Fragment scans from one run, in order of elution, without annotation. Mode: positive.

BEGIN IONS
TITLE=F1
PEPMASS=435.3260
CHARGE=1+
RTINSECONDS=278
95.0858 32
107.0857 29
119.0855 30
121.1011 30
133.1011 35
159.1168 36
173.1322 33
187.1479 100
189.1632 32
201.1635 68
END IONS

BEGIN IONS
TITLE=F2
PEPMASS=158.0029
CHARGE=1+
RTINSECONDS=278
55.9351 16
74.9380 8
78.9975 19
97.0079 27
106.9921 100
115.9642 20
117.9596 14
125.0025 93
128.9507 20
135.9453 10
END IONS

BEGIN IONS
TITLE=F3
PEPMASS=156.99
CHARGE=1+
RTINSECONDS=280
74.9380 28
78.9975 17
92.9484 8
97.0079 29
106.9922 93
115.9642 95
125.0025 100
133.9745 15
END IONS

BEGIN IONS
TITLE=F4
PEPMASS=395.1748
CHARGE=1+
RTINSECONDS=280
57.0705 3
98.0967 100
182.1540 15
311.1168 50
312.1202 3
END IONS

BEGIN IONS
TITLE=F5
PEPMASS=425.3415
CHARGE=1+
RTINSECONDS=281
81.0704 56
95.0859 100
107.0858 41
109.1014 59
123.1170 55
133.1014 50
135.1169 42
137.1325 43
161.1324 48
227.1793 45
END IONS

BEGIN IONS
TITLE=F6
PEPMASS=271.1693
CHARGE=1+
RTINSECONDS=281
83.0496 13
97.0652 33
119.0494 28
145.1011 45
159.0806 23
169.1010 42
183.1165 10
185.0960 12
211.1474 9
271.1691 100
END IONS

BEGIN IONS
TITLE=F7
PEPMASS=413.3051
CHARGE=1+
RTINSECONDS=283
81.0704 29
95.0859 39
107.0857 29
121.1013 40
133.1012 32
135.1168 35
147.1168 100
149.1325 42
161.1324 59
173.1326 31
END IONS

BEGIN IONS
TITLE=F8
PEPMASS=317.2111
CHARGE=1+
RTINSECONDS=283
95.0859 24
107.0858 73
119.0857 30
121.1013 40
123.0805 23
133.1012 19
135.0804 100
149.0960 24
159.1167 23
187.1117 21
END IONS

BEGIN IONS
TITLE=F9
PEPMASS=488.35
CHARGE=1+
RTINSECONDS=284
81.0704 40
95.0859 61
107.0858 100
109.1014 46
119.0857 42
121.1013 49
125.0962 75
133.1013 48
147.1169 37
187.1482 32
END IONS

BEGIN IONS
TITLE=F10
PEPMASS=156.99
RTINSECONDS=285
74.9381 31
78.9975 17
92.9485 9
97.0080 30
102.0917 3
106.9922 97
115.9643 100
125.0026 99
133.9747 16
END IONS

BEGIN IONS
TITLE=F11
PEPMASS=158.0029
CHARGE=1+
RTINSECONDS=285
55.9351 16
74.9380 10
78.9975 20
97.0079 27
106.9922 100
115.9642 24
117.9596 17
125.0025 89
128.9507 19
135.9453 9
END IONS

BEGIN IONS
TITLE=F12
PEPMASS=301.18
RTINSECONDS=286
95.0859 87
107.0858 97
109.1013 77
119.0855 79
133.1012 91
145.1010 72
147.1166 100
163.1116 75
255.2103 71
283.2050 73
END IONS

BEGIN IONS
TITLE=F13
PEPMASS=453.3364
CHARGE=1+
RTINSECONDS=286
95.0859 100
107.0858 96
109.1015 100
119.0857 65
121.1013 94
133.1011 85
175.1483 72
201.1633 70
215.1794 83
259.1688 66
END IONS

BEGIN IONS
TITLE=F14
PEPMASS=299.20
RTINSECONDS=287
69.0706 13
71.0861 13
81.0704 12
95.0862 16
107.0858 12
109.1017 15
113.9640 15
189.1270 11
217.1222 100
299.2000 78
END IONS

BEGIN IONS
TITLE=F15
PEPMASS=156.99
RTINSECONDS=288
74.9381 29
78.9975 16
92.9484 10
97.0079 27
106.9922 86
115.9642 100
125.0026 87
133.9746 16
END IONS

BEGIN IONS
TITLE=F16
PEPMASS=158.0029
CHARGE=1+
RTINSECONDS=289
55.9351 14
74.9381 10
78.9975 19
97.0080 26
106.9922 100
115.9643 26
117.9597 18
125.0026 92
128.9508 18
135.9453 8
END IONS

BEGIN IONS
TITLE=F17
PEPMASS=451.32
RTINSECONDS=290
107.0859 57
119.0856 59
121.1014 67
123.0807 55
133.1012 96
147.1168 61
173.1324 51
187.1481 100
199.1481 56
201.1637 49
END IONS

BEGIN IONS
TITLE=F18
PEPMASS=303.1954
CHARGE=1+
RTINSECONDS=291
107.0859 65
119.0857 64
121.1014 60
159.1169 62
161.1325 57
173.1324 59
189.1275 100
215.1794 56
259.2056 69
285.1847 66
END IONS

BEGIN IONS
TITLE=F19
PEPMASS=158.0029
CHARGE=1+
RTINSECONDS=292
55.9351 14
74.9381 10
78.9976 19
97.0080 29
106.9923 100
115.9643 27
117.9597 20
125.0027 95
128.9509 18
135.9454 9
END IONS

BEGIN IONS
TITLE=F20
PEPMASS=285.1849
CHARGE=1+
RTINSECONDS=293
107.0858 92
119.0857 100
121.1014 69
131.0856 54
135.0805 58
145.1012 63
159.1168 78
161.1324 65
189.1274 57
285.1843 79
END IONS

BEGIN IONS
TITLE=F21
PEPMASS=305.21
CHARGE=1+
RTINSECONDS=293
95.0859 74
107.0859 68
119.0857 73
121.1014 62
145.1012 87
171.1166 54
173.0962 80
173.1327 100
187.1481 73
241.1951 94
END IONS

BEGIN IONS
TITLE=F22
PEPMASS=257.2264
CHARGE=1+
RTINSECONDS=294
81.0704 22
95.0859 36
109.1014 34
135.1169 30
147.1168 24
149.1324 24
161.1325 31
175.1481 44
201.1638 41
257.2262 100
END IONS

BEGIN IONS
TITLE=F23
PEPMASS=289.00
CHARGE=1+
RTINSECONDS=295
239.0104 6
273.9791 100
274.9828 8
289.0025 30
END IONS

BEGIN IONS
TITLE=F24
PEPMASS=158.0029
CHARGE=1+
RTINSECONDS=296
55.9351 13
74.9380 11
78.9975 20
97.0079 28
106.9922 100
115.9642 31
117.9596 21
125.0026 99
128.9507 18
135.9453 8
END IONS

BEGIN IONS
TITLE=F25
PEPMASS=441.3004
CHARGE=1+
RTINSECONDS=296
95.0859 43
107.0859 49
109.1014 52
121.1013 53
133.1011 44
147.1167 42
161.1323 61
175.1481 51
187.1480 100
201.1635 45
END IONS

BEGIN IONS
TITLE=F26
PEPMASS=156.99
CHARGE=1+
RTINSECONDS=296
74.9380 30
78.9975 14
92.9484 9
97.0079 26
106.9922 77
115.9642 100
125.0025 84
133.9746 17
END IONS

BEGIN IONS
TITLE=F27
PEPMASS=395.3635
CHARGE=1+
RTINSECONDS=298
98.0968 63
180.1748 8
182.1539 11
197.2012 100
198.1851 5
198.2046 6
311.1170 31
377.3524 40
378.3572 6
395.3629 33
END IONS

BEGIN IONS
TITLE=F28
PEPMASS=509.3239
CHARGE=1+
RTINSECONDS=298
69.0283 1
89.8982 1
145.0280 2
177.0546 11
460.2831 1
479.3142 3
509.3236 100
END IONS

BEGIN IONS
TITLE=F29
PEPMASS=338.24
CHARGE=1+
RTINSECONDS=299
63.9585 100
81.0703 7
256.2643 9
338.2374 29
END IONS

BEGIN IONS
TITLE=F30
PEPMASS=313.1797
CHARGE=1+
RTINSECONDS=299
95.0858 21
171.0803 12
173.0959 31
185.0961 14
197.0960 61
211.1115 13
213.1272 55
217.0857 13
267.1740 100
268.1770 13
END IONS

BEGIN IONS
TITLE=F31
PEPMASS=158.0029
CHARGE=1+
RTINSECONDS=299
55.9351 13
74.9381 11
78.9975 20
97.0079 30
106.9922 100
115.9642 29
117.9596 21
125.0026 100
128.9508 17
135.9453 7
END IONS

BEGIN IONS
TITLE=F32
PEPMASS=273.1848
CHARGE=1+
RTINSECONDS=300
55.0549 14
83.0859 15
147.0803 29
161.0960 39
173.0960 19
185.0959 46
187.1115 100
199.1111 20
215.1425 13
255.1738 26
END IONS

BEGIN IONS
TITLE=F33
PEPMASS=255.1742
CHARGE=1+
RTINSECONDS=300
95.0859 35
109.1014 24
147.0804 50
161.0960 39
171.0802 33
173.0960 23
185.0960 100
199.1116 73
213.1272 46
255.1742 77
END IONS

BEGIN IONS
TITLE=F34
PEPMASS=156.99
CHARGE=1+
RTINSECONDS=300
74.9381 29
78.9975 14
92.9485 10
97.0079 24
106.9922 74
115.9642 100
125.0026 78
133.9746 17
END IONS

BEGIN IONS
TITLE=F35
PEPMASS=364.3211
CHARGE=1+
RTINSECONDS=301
88.0761 8
91.0546 100
102.0916 5
118.0865 6
242.2475 14
254.2478 4
256.2632 55
257.2665 6
272.2581 37
364.3207 27
END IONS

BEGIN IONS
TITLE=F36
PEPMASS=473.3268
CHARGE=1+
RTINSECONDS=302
81.0704 39
95.0860 100
107.0858 58
109.1015 90
121.1014 85
127.1119 46
133.1013 29
135.1169 49
137.1324 30
177.1638 75
END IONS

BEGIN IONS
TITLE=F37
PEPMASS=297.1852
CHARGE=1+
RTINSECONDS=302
95.0860 45
157.1012 34
173.0963 52
197.1326 65
199.1118 33
211.1121 39
223.1120 27
251.1794 100
279.1743 30
297.1847 44
END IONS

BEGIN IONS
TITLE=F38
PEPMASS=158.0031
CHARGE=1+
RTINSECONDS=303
55.9351 12
74.9381 13
76.9336 8
78.9976 17
97.0080 29
106.9923 100
115.9644 35
117.9598 23
125.0027 100
128.9509 16
END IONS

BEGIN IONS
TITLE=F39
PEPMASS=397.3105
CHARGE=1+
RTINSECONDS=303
81.0704 59
95.0860 100
107.0859 71
109.1015 60
121.1015 70
135.1170 98
147.1169 70
149.1326 63
161.1324 46
203.1798 47
END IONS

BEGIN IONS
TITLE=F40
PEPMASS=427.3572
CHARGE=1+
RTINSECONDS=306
81.0704 71
95.0860 100
107.0859 28
109.1015 49
119.0857 24
121.1013 31
123.1171 40
135.1169 37
137.1326 87
149.1324 26
END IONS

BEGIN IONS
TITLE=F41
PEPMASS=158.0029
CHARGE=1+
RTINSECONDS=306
55.9351 12
74.9381 14
76.9335 8
78.9975 19
97.0080 29
106.9922 98
115.9643 33
117.9597 25
125.0026 100
128.9508 14
END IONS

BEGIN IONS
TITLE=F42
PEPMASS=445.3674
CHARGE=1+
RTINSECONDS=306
81.0704 60
95.0859 100
107.0858 54
109.1015 52
119.0857 51
121.1013 55
135.1168 63
147.1168 55
161.1324 63
191.1793 55
END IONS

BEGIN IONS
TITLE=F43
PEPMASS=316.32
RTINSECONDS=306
57.0706 24
60.0452 5
70.0657 10
71.0861 19
74.0606 6
85.1017 12
88.0761 35
106.0865 89
302.0788 5
316.3208 100
END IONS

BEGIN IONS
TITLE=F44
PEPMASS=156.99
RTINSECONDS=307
74.9381 30
78.9975 13
92.9485 9
97.0080 22
106.9922 70
115.9643 100
125.0026 73
133.9746 16
END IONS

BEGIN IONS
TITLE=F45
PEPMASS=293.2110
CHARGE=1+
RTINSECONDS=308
69.0703 17
81.0703 16
95.0494 12
95.0857 19
105.0700 14
119.0854 13
133.1010 19
151.1117 22
275.2011 23
293.2104 100
END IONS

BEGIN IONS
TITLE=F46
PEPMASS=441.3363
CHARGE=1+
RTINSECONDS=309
81.0703 66
83.0860 13
95.0858 100
107.0857 14
109.1013 42
121.1011 16
123.1168 42
137.1323 91
149.1323 13
215.1427 17
END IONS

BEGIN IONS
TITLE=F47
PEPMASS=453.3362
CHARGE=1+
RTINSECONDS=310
95.0859 81
107.0859 92
109.1015 59
119.0858 57
121.1013 100
133.1013 84
175.1481 67
187.1481 54
201.1637 60
215.1794 74
END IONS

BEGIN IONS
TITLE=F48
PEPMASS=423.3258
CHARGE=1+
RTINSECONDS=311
81.0704 58
95.0859 100
107.0859 46
109.1015 81
119.0858 49
121.1014 57
123.1170 58
133.1013 73
187.1481 88
377.3199 56
END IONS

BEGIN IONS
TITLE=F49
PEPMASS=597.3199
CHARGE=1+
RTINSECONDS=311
323.0784 8
478.2487 13
497.2194 43
498.2261 29
513.2507 65
514.2540 12
515.2332 9
531.2617 100
532.2652 19
533.2787 8
END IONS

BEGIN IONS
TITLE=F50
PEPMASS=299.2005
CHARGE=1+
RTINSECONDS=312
69.0705 31
121.1014 33
137.0962 100
151.1118 48
171.1169 30
173.1326 32
187.1118 49
189.1275 79
257.1900 37
299.2005 96
END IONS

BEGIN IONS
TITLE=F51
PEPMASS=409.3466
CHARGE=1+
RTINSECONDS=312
81.0704 72
95.0859 100
107.0858 50
109.1015 59
121.1014 42
123.1170 41
131.0855 40
135.1168 51
137.1325 44
187.1482 41
END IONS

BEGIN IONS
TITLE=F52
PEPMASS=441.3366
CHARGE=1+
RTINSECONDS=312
64.0245 24
69.0703 14
81.0704 61
83.0861 16
95.0859 89
109.1014 47
123.1169 46
137.1324 100
149.1322 14
215.1433 19
END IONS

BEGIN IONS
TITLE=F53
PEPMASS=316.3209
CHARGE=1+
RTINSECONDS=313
57.0706 15
70.0657 9
71.0861 11
85.1017 7
88.0761 32
106.0866 73
298.3103 3
316.3208 100
END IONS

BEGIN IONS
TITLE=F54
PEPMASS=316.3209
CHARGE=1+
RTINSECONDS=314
57.0706 21
70.0657 13
71.0861 16
85.1017 10
88.0761 46
89.0793 3
106.0866 95
107.0900 7
298.3102 4
316.3208 100
END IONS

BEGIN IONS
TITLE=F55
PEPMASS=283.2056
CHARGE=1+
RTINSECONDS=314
69.0704 29
83.0861 20
95.0859 16
185.0959 19
187.1116 21
199.1117 51
201.1273 17
213.1274 30
227.1429 27
283.2050 100
END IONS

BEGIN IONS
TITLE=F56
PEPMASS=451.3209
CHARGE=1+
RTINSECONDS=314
107.0859 88
119.0856 76
121.1014 75
133.1012 84
147.1170 69
159.1166 67
173.1326 65
187.1480 76
215.1792 99
405.3158 100
END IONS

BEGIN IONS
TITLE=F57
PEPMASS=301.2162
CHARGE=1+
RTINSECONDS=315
69.0705 18
107.0859 24
109.1014 22
121.1013 35
135.1167 20
137.0961 63
149.0958 20
151.1117 100
163.1118 37
301.2161 50
END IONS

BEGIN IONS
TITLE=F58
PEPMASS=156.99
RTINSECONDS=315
74.9381 29
78.9975 11
92.9485 10
97.0080 20
106.9922 62
115.9643 100
125.0026 63
133.9747 16
END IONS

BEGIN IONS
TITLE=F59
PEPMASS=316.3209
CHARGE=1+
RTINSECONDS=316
57.0705 17
60.0450 7
63.9493 17
70.0657 14
71.0861 11
85.1016 8
88.0761 50
106.0865 72
255.2315 8
316.3206 100
END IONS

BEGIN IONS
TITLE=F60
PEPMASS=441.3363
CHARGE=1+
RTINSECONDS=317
81.0703 87
95.0858 100
107.0857 33
109.1015 54
123.1166 54
135.1167 33
137.1324 83
147.1165 36
173.1327 36
187.1481 32
END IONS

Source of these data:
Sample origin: Euphorbiaceae
MS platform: Q-Exactive Plus
Preparation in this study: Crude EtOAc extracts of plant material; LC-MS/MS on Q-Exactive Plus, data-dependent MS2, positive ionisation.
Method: Q-Exactive Plus, ddMS2, positive mode
Setting: New Caledonia
Extract: ethyl acetate
Material: plant crude extract
Study: New Caledonian Euphorbiaceae part2
MassIVE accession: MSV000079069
